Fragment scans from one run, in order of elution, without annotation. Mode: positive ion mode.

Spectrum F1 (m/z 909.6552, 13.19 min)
strong (>30%): 909.648
medium (5-30%): 226.949 781.565 907.646 250.167 270.975 613.482 600.971 836.683 907.774 200.953 505.072 430.903 779.630 907.063 243.290
weak (<5%): 481.200 509.411 523.599 837.732 704.862 838.902 898.614 333.212 549.109 217.100 362.931 808.471 633.407 635.583 824.542 491.241 770.610 774.509 641.129 794.840

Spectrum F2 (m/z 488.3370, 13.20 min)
strong (>30%): 488.331 486.406
medium (5-30%): 486.500 485.348 449.308 445.304 150.130 463.360 350.300 377.176 226.954 450.978 168.003 214.950 240.239 309.194 110.107 447.367 449.279 448.307 286.839 287.085 203.097 235.087 281.244 408.192 355.347 451.299 455.352 282.942 422.885 156.987 172.114 265.962 165.055 257.003

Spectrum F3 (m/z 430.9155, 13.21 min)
strong (>30%): 226.953
medium (5-30%): 158.968 362.943 210.143 391.288 267.180 389.286 322.274 428.251 290.186 428.424 237.237 428.304 206.103 357.210 319.255 415.311 429.318 266.150 429.267 325.254 324.984 384.989 227.962 252.872 429.388
weak (<5%): 218.913

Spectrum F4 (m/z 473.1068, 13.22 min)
strong (>30%): 471.106 473.102 172.115
medium (5-30%): 135.007 471.327 310.316 116.051 286.032 471.386 158.967 456.480 270.979 328.322 173.117 226.948 241.180 245.215 337.100 307.971 404.920 180.044 471.475 128.147 216.918 130.033 136.003 200.956 268.033 288.031 401.245 435.285 137.096 183.111 394.327 426.334 429.347

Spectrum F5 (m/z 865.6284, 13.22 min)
strong (>30%): 865.625
medium (5-30%): 725.557 238.957 594.857 522.580 217.106 398.893 466.538 135.005 812.851 862.686 658.933 765.513 354.979 642.849 442.950 540.890 236.031 617.743 726.568 201.071 464.207 475.017 393.296 780.569 863.698 475.316 313.824 294.938 361.208 362.937 543.151
weak (<5%): 255.941 380.170 390.786 591.011

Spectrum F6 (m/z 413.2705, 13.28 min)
strong (>30%): 413.267
medium (5-30%): 411.475 410.468 301.142 184.070
weak (<5%): 173.131 302.162 161.135 282.213 206.103 380.884 189.016 109.102 226.166 139.135 394.287 214.241 218.919 236.058 411.334 237.053 161.100 187.140 374.148 146.062 161.072 175.066 357.048 372.287 124.044 393.374 107.969 343.122 213.008 411.382 208.090

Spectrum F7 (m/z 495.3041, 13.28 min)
strong (>30%): 495.297 310.308
medium (5-30%): 328.320 492.460 158.963 226.952 493.340 453.402 360.329 184.887 268.297 422.377 135.006 452.386 150.014 451.401 136.114 315.012 453.275 242.849 242.285 492.551 172.113 250.160 330.273 240.266 418.276 388.154 271.317 378.940 228.157 492.224 244.299 218.107 493.546 270.315

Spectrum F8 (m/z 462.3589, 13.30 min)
strong (>30%): 462.355
medium (5-30%): 166.086
weak (<5%): 226.954 393.294 448.218 224.186 242.285 396.020 228.040 158.058 326.888 393.204 158.965 350.214 444.375 346.900 460.328 184.890 394.287 407.371 200.956 228.955 129.987 167.086 460.390 290.033 382.268 349.853 390.235 403.300 258.114 285.176 460.101

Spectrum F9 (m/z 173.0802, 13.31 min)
strong (>30%): 173.078
medium (5-30%): 158.103 159.091 145.078 160.099

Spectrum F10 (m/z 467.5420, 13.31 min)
strong (>30%): 467.538
medium (5-30%): 465.344 172.118 282.277 242.281
weak (<5%): 270.318 116.051 203.125 431.283 283.287 173.136 202.094 427.258 254.253 268.258 412.307 423.318 433.290 217.150 460.439 214.265 265.968 429.311 465.425 246.044 283.167 464.667 464.063 121.098 260.023 336.931 243.280

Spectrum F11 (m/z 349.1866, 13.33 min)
strong (>30%): 349.182
medium (5-30%): 211.993
weak (<5%): 347.264 333.281 174.990 261.125 271.901 347.178 184.077 235.936 343.100

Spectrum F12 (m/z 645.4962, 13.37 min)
strong (>30%): 645.489
medium (5-30%): 340.354 150.127 173.077 642.527 334.309 643.377 134.999 643.531 643.446 507.447 341.360
weak (<5%): 359.225 606.452 97.104 109.103 217.112 369.367 247.163 172.116 287.146 601.449 357.207 601.527 641.038 585.397 151.125 330.978 394.892 474.322 156.135 200.203 471.103 493.095 185.031 303.176

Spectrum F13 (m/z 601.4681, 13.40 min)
strong (>30%): 601.463
medium (5-30%): 150.129 558.555 236.057 200.956 226.951
weak (<5%): 439.134 599.433 599.526 135.106 599.467 172.123 174.077 598.640 187.146 394.878 254.063 259.924 441.134 260.980 285.022 158.966 173.076 286.037 299.311 440.145 598.541 232.191 394.916 402.782 598.452 270.985 307.126 390.322

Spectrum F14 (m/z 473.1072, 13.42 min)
strong (>30%): 471.105 473.103 172.116
medium (5-30%): 116.052 128.143 173.119 471.242 185.129 200.950 432.145 243.063 321.003 158.960 174.114 133.096 202.122 265.154 269.224 471.326 270.981 466.536 135.000 177.980 395.133 397.165 167.995 118.049 298.224 471.490 138.999 429.372 138.128 430.147 142.076 453.327 225.149

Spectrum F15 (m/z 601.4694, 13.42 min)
strong (>30%): 601.464
medium (5-30%): 599.537 150.127 172.115
weak (<5%): 599.423 254.065 599.479 200.944 226.952 164.156 128.145 294.941 597.269 428.136 167.985 137.112 158.963 440.131 218.913 429.137 435.206 474.206 407.163 135.004 336.926 403.025 270.977 598.461 427.136 230.206 392.231 598.330 204.065 511.331 599.365 314.346

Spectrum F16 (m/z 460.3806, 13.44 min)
strong (>30%): 460.375
medium (5-30%): 172.114 417.312 458.332 458.376 418.405 458.475 117.068 231.204 255.928 419.398 223.129 444.304 232.115 332.119 158.958 402.282 200.953 349.191 397.304 359.154 457.290 457.348
weak (<5%): 418.212 441.301 446.833 174.077 182.012 441.831 415.315 456.876 346.904

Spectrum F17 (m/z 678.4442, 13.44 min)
strong (>30%): 678.436 489.319
medium (5-30%): 463.306 150.128 464.306 200.953 675.537 173.078 184.073 676.205 270.977 676.329 404.917 675.478 636.377 104.107 663.444 135.005 637.445 151.128 264.209 439.208 472.914 415.964 439.881 243.119 498.857 509.375 271.193 391.215 675.663 292.293 388.366 185.083 652.975 264.267

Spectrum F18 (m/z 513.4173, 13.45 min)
strong (>30%): 513.413
weak (<5%): 256.262 511.508 475.331 122.097 156.160 199.143 473.335 510.422 116.058 144.087 158.963 448.943 430.936 186.890 226.948 439.318 446.799 283.267 287.284 510.565 495.289 511.351 511.572 285.032 317.909 175.150 270.973 380.958 238.050 380.306 400.823 494.306 510.323 214.122 443.415

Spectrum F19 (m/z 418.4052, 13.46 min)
strong (>30%): 418.401 184.077 150.128
medium (5-30%): 135.003 216.923 171.120 136.912 155.085 259.116 405.306 191.144 217.191 132.988 185.135 201.167 254.123 302.280 279.082 297.228 357.255 312.292 149.023 149.130 167.989 185.076 269.181 291.166 400.305 150.029 168.983 191.181 223.129 213.127 278.179 310.234 172.111

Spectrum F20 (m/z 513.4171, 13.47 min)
strong (>30%): 513.411
medium (5-30%): 283.261 511.555 257.266
weak (<5%): 510.570 256.256 475.325 511.332 310.304 174.109 511.509 265.955 143.014 256.119 510.409 254.285 477.540 493.568 362.927 510.319 165.093 510.493 511.403 242.861 172.111 466.501 252.176 433.373 259.250 275.275 312.323 476.323 511.587 511.830 128.955 470.197

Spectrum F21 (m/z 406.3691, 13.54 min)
strong (>30%): 406.365
medium (5-30%): 184.071 264.266
weak (<5%): 135.006 345.330 241.192 346.299 196.932 158.982 347.322 167.997 349.176 184.890 398.343 404.356 404.260 185.078 216.177 404.324 265.961 380.942 255.208 266.269 337.106 346.333 368.388 404.204 270.979 349.343 132.986 399.337 159.120 212.022 238.904 199.142 332.191

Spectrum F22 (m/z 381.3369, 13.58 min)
strong (>30%): 381.331
medium (5-30%): 175.953 379.298 123.079 226.947 234.105 323.214 315.206 187.056 227.953 244.934 379.236 339.112 135.001 173.054
weak (<5%): 305.339 378.192 211.058 172.035 341.961 184.068 338.339 376.048 256.992 321.131 339.192

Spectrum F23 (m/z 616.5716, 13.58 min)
strong (>30%): 616.563
medium (5-30%): 310.314 150.127 614.460 614.559 164.143 253.191 480.143 305.172 269.207 614.322 135.006 267.183 300.303 613.455 584.386 613.224 173.075 309.985 558.507 577.545 151.124 180.893 250.258 253.128 412.945 421.306 441.304 556.238 227.872 478.422 613.342 240.223 572.472 599.210 614.126

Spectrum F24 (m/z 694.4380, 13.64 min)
strong (>30%): 424.140 694.430 150.125
medium (5-30%): 426.132 425.140 692.470 691.451 162.954 121.989 692.549 161.138 678.681 227.953 158.958 216.923 311.041 691.244 631.590 651.531 200.944 504.334 653.443 135.004 175.145 425.894 675.925 331.224 473.885 558.898 206.898 298.307 652.471 692.784 357.270 631.445 203.171

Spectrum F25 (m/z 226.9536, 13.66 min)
strong (>30%): 184.098 90.979 211.110 181.103 142.156 171.089 204.985 225.139 158.968 161.968 111.082 167.137 143.960 109.099

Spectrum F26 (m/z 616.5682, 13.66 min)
strong (>30%): 616.565
medium (5-30%): 200.953 136.112 614.464 150.128 310.315 614.553 313.321 377.300 199.124 481.353 571.507 573.401 441.289 161.113 217.106 465.294 540.367 569.387 368.098 375.261 331.969 614.921 479.359 335.086 352.899 613.881 151.128 221.183 595.675 202.992 579.500 199.148 373.221 613.646 480.236

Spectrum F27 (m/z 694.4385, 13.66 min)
strong (>30%): 424.141 694.433 150.127
medium (5-30%): 425.147 226.953 692.480 691.455 629.476 189.098 494.563 691.534 426.140 311.290 334.820 691.354 135.002 257.152 362.927 441.295 559.923 398.157 383.012 332.148 672.566 426.300 293.316 493.205 495.559 254.076 443.335 691.882 162.135 277.940 137.124 457.314 236.233

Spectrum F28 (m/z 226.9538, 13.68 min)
strong (>30%): 158.962 127.072 157.001 90.976 123.119 195.105 224.114 185.211 210.122 186.980 130.076 212.129 167.149 211.119 167.075 184.202 126.971

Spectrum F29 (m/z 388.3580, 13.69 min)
strong (>30%): 388.356
medium (5-30%): 347.260
weak (<5%): 171.118 184.074 263.213 94.945 322.277 350.326 349.325 386.392 381.463 150.021 320.868 383.915 386.286 321.870

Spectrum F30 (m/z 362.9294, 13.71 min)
strong (>30%): 226.950 284.294 158.964
medium (5-30%): 287.250 111.078 160.971 361.258 116.107 316.048 250.857 167.995 161.163 361.148 285.304 360.331 102.091 227.077 136.112 361.189

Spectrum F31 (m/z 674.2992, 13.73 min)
strong (>30%): 674.292 314.066 282.100
medium (5-30%): 150.125 346.042 283.102 672.642 467.138 156.137 672.601 260.113 471.985 607.011 90.978 472.902 216.921 282.276 336.924 416.281 299.211 671.639 136.116 217.106 172.109 210.095 349.217 222.191 307.122 657.585 135.002 189.141 368.392 174.111 259.108 224.141 469.920

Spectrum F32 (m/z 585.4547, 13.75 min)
strong (>30%): 585.447 583.488
medium (5-30%): 333.170 150.127 381.107 583.445 582.585 539.430 117.059 185.944 423.294 256.913 116.054 273.933 354.271 582.488 172.114 284.293 547.482 520.497 545.393 464.521 544.222 256.180 469.347 185.128 286.249 532.516 173.081 583.388 283.277 362.870 582.387 107.971 247.010 574.379

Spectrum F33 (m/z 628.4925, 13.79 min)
strong (>30%): 560.494 150.127 561.504
medium (5-30%): 173.079 626.555 136.111 282.273 135.103 563.511 256.266 562.509 269.236 213.168 421.878 543.313 559.369 263.087 247.063 350.229 354.908 271.245 477.407 587.527 264.140 628.492 493.333 236.058 282.316 355.103 457.288 199.185 221.157 393.217 560.914 588.535 597.505

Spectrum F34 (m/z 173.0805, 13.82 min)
strong (>30%): 173.079
medium (5-30%): 135.104 144.082 146.079
weak (<5%): 163.092 145.075 146.096 158.098 156.991

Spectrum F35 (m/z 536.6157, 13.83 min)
strong (>30%): 536.611 264.271 534.499
medium (5-30%): 265.963 520.511 521.516 282.272 533.383 534.595 502.499 492.193 150.127 151.137 205.104 210.059 332.195 131.045 173.078 233.190 336.939 165.167 534.400 357.266 517.392 284.283 396.884 496.184 179.059 258.200 265.272 386.263 503.516 252.271 282.299 518.568 363.925

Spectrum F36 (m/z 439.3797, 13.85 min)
strong (>30%): 439.376
medium (5-30%): 437.234
weak (<5%): 437.361 231.179 406.356 216.927 398.372 157.106 223.105 398.308 135.005 169.000 233.230 419.034 107.963 173.076 226.214 116.053 421.335 203.068 282.276 422.381 240.189 270.983 371.178 436.490 354.972 408.412 419.331 172.017 268.307 396.983 261.125 419.258 166.122 412.270

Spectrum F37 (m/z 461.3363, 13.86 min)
strong (>30%): 195.058 177.049
medium (5-30%): 196.061 167.993 150.036 311.294 178.050 197.053 179.046 443.310 459.328 109.009 136.022
weak (<5%): 151.034 199.058 149.036 418.293 190.900 459.411 95.086 419.292 198.049 142.933 158.965 177.080 132.985 220.122 308.232 195.202 296.282 265.961 218.919 236.138 459.357 307.007 333.088

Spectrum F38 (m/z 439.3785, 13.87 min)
strong (>30%): 439.374
medium (5-30%): 437.237 437.359 137.135 226.953 255.143 405.353 174.146 399.389 100.984 217.197 373.390 133.982 149.135 138.130 188.108 419.038 437.305 282.276 437.204 167.992 437.406 243.942 247.129 401.038 437.484 362.135 395.327
weak (<5%): 149.113 437.788 353.357 410.389 218.922 253.194 132.102 327.832

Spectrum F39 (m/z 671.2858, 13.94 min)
strong (>30%): 671.282 150.128
medium (5-30%): 669.579 151.129 164.145 244.975 197.970 668.604 367.243 613.471 617.569 628.552 134.999 427.249 448.238 669.496 158.959 669.615 475.398 612.465 228.223 252.258 667.617 217.106 471.103 667.697 226.951 603.519 362.931 522.406 606.437 406.937 173.078 495.572 630.365 653.574

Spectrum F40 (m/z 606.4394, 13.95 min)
strong (>30%): 606.433 150.127
medium (5-30%): 604.576 603.510 567.460 604.412 336.931 136.111 402.322 284.296 265.966 563.277 340.319 466.303 151.130 335.216 157.079 565.469 156.142 201.958 543.440 561.503 604.305 145.102 294.165 567.420 603.399 135.106 164.138 227.944 325.210 562.517 603.449 116.053 603.616 173.117

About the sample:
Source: Veillonella sp. 6127
Instrument: maXis
Preparation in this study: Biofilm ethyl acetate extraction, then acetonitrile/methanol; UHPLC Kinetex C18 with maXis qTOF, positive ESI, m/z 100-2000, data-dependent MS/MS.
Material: biofilm extract
Dataset: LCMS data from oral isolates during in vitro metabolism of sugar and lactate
